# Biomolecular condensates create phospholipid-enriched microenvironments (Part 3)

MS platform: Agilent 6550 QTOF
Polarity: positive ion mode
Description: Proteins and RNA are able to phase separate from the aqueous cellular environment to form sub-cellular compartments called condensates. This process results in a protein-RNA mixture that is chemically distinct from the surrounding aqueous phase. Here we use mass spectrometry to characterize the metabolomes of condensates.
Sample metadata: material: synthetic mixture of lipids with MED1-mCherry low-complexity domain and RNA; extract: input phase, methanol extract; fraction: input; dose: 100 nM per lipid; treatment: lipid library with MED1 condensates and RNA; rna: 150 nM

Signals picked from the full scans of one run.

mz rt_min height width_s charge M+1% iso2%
184.144 18.88 4.0e3 109 - - -
219.103 18.88 4.0e3 33 - - -
256.192 18.88 3.6e3 44 - - -
175.111 18.88 3.1e3 22 - - -
260.159 18.88 2.7e3 9 - - -
270.173 18.88 2.6e3 23 - - -
337.236 18.90 6.7e3 7 - - -
428.284 18.90 3.9e3 26 - - -
95.085 18.90 3.5e3 83 - - -
239.200 18.90 3.1e3 37 - - -
193.122 18.90 2.9e3 32 - - -
141.091 18.91 6.0e3 69 - - -
210.120 18.91 4.4e3 56 - - -
235.203 18.91 3.9e3 62 - - -
339.224 18.93 4.5e3 37 - - -
355.224 18.93 4.2e3 22 - - -
227.128 18.93 4.2e3 54 - - -
331.151 18.95 8.6e3 86 - - -
215.170 18.95 4.0e3 11 - - -
292.193 18.95 3.3e3 35 - - -
280.162 18.96 6.9e3 92 - - -
395.255 18.96 5.0e3 27 - - -
345.202 18.96 3.5e3 36 - - -
923.013 18.96 3.3e3 112 - - -
303.198 18.98 8.1e3 64 - - -
205.159 18.98 5.0e3 50 - - -
267.195 19.00 5.6e3 70 - - -
674.462 19.00 5.5e3 55 - - -
183.101 19.00 4.5e3 46 - - -
163.039 19.01 4.7e3 31 - - -
715.489 19.03 8.8e3 143 - - -
261.242 19.03 5.1e3 125 - - -
165.091 19.03 4.7e3 47 - - -
143.117 19.05 7.7e3 59 - - -
259.198 19.05 4.8e3 72 - - -
309.041 19.08 1.2e4 126 - - -
227.201 19.08 8.2e3 158 - - -
198.159 19.08 7.4e3 94 - - -
181.050 19.08 5.5e3 42 - - -
165.055 19.11 7.5e3 42 - - -
220.142 19.11 6.3e3 52 - - -
213.185 19.11 6.3e3 138 - - -
372.256 19.11 5.6e3 40 - - -
171.138 19.13 6.9e3 58 - - -
163.075 19.15 6.0e3 43 - - -
235.132 19.18 6.4e3 136 - - -
177.088 19.20 8.2e3 45 - - -
169.086 19.21 6.3e3 66 - - -
328.112 19.25 1.9e4 89 - - -
291.267 19.30 9.0e3 91 - - -
241.216 19.30 8.0e3 179 - - -
138.091 19.31 1.8e4 296 - - -
255.232 19.31 7.8e3 83 - - -
412.281 19.33 1.1e4 85 - - -
332.954 19.33 8.3e3 42 - - -
313.197 19.33 8.1e3 9 - - -
121.051 19.34 8.9e3 168 - - -
342.227 19.36 7.2e3 80 - - -
269.174 19.39 8.0e3 59 - - -
335.180 19.41 8.2e3 7 - - -
269.247 19.45 7.7e3 72 - - -
341.198 19.45 7.0e3 7 - - -
313.194 19.48 7.4e3 7 - - -
309.170 19.49 8.6e3 91 - - -
267.158 19.54 9.8e3 187 - - -
407.073 19.56 1.1e4 67 - - -
291.264 19.66 9.6e3 31 - - -
215.128 19.66 9.4e3 180 - - -
227.200 19.66 8.6e3 37 - - -
261.109 19.71 8.0e3 46 - - -
425.290 19.71 6.9e3 6 - - -
257.175 19.74 7.6e3 31 - - -
629.152 19.77 7.2e3 11 - - -
269.174 19.81 8.1e3 26 - - -
209.080 19.82 6.7e3 9 - - -
121.051 19.84 7.9e3 14 - - -
227.159 19.86 8.4e3 119 - - -
291.195 19.86 7.9e3 30 - - -
247.094 19.86 7.0e3 15 - - -
219.174 19.88 7.1e3 7 - - -
269.247 19.88 6.8e3 8 - - -
332.954 19.94 6.9e3 11 - - -
327.209 19.97 1.2e4 177 - - -
239.126 19.99 6.3e3 7 - - -
277.251 20.04 8.9e3 231 - - -
265.252 20.06 1.0e4 130 - - -
236.171 20.07 6.8e3 5 - - -
327.999 20.09 7.7e3 10 - - -
177.088 20.16 7.9e3 8 - - -
285.170 20.16 6.6e3 18 - - -
341.198 20.20 7.8e3 34 - - -
265.179 20.25 9.4e3 210 - - -
323.185 20.29 9.4e3 134 - - -
169.085 20.34 8.7e3 49 - - -
291.265 20.35 8.8e3 30 - - -
257.176 20.37 8.3e3 9 - - -
385.091 20.42 1.3e4 149 - - -
313.195 20.57 8.6e3 47 - - -
420.333 20.57 7.5e3 7 - - -
291.195 20.64 8.3e3 14 - - -
295.103 20.73 5.2e4 195 - - -
249.185 20.80 9.0e3 32 - - -
312.987 20.93 9.1e3 25 - - -
171.135 20.97 8.1e3 12 - - -
165.054 21.00 1.0e4 92 - - -
267.158 21.13 9.6e3 24 - - -
461.358 21.20 1.4e4 245 - - -
215.128 21.20 9.8e3 27 - - -
352.154 21.21 4.2e4 157 - - -
327.205 21.25 1.1e4 10 - - -
327.210 21.36 1.1e4 5 - - -
215.128 21.38 1.0e4 9 - - -
265.252 21.43 1.0e4 64 - - -
327.210 21.56 1.1e4 11 - - -
160.060 21.61 4.8e4 226 - - -
279.198 21.63 1.0e4 21 - - -
215.127 21.63 9.0e3 6 - - -
346.009 21.73 3.3e4 96 - - -
379.182 21.79 1.7e4 159 - - -
367.172 21.86 1.9e4 180 - - -
265.179 21.88 1.1e4 12 - - -
328.212 21.89 1.1e4 214 - - -
327.205 21.91 1.1e4 15 - - -
265.252 21.96 1.0e4 9 - - -
267.158 21.96 9.7e3 8 - - -
215.128 22.01 1.0e4 8 - - -
163.038 22.17 9.7e3 11 - - -
327.205 22.21 1.0e4 4 - - -
132.065 22.29 1.7e4 229 - - -
427.280 22.31 1.5e4 278 - - -
327.212 22.34 1.1e4 5 - - -
249.221 22.44 1.1e4 269 - - -
367.222 22.65 2.7e4 315 - - -
353.240 22.79 2.8e4 207 - - -
399.249 22.79 2.4e4 421 - - -
513.945 22.79 1.4e4 112 - - -
327.204 22.87 1.2e4 27 - - -
461.358 22.89 1.2e4 5 - - -
284.205 22.90 3.1e4 212 - - -
60.062 22.90 2.4e4 217 - - -
332.954 22.90 1.4e4 71 - - -
312.986 22.92 2.4e4 127 - - -
197.153 22.93 2.3e4 311 - - -
381.238 22.97 1.3e4 195 - - -
327.214 22.97 1.3e4 20 - - -
518.900 22.97 1.2e4 12 - - -
336.236 22.98 4.3e4 336 - - -
318.938 23.03 4.6e4 140 - - -
306.129 23.05 2.5e4 203 - - -
141.090 23.05 1.3e4 24 - - -
317.941 23.07 1.3e4 36 - - -
314.983 23.10 2.0e4 131 - - -
267.123 23.10 1.6e4 322 - - -
240.960 23.12 1.3e4 5 - - -
367.256 23.12 1.2e4 30 - - -
279.159 23.13 3.1e4 430 - - -
327.204 23.13 1.4e4 24 - - -
315.981 23.13 1.2e4 11 - - -
171.134 23.15 1.5e4 117 - - -
279.194 23.17 2.1e4 98 - - -
253.143 23.23 2.8e4 124 - - -
224.208 23.23 2.3e4 246 - - -
239.163 23.23 2.1e4 112 - - -
238.115 23.25 2.6e4 288 - - -
209.153 23.25 1.6e4 297 - - -
296.216 23.27 1.9e4 74 - - -
302.196 23.28 4.0e4 297 - - -
252.240 23.28 2.8e4 279 - - -
327.998 23.30 2.7e4 127 - - -
291.194 23.30 2.7e4 75 - - -
149.059 23.32 1.5e4 260 - - -
257.174 23.33 2.1e4 117 - - -
236.005 23.33 1.4e4 43 - - -
209.189 23.36 4.1e4 169 - - -
238.142 23.36 2.8e4 34 - - -
165.090 23.36 2.5e4 53 - - -
255.122 23.38 1.8e4 213 - - -
238.224 23.38 1.6e4 209 - - -
269.138 23.40 1.8e4 323 - - -
115.038 23.40 1.6e4 32 - - -
249.107 23.41 3.0e4 41 - - -
310.121 23.41 2.4e4 183 - - -
177.087 23.41 1.9e4 49 - - -
267.157 23.41 1.3e4 77 - - -
222.120 23.43 4.9e4 257 - - -
169.085 23.43 3.4e4 66 - - -
238.225 23.43 1.5e4 7 - - -
204.112 23.46 1.5e4 30 - - -
253.143 23.55 2.7e4 24 - - -
302.195 23.56 3.9e4 27 - - -
328.211 23.56 1.4e4 106 - - -
209.151 23.58 1.6e4 27 - - -
296.218 23.61 2.0e4 9 - - -
323.134 23.65 3.2e4 254 - - -
238.222 23.65 1.6e4 14 - - -
160.059 23.66 4.4e4 24 - - -
306.129 23.70 2.5e4 24 - - -
115.038 23.70 1.8e4 24 - - -
278.184 23.71 4.8e4 104 - - -
310.234 23.71 3.7e4 138 - - -
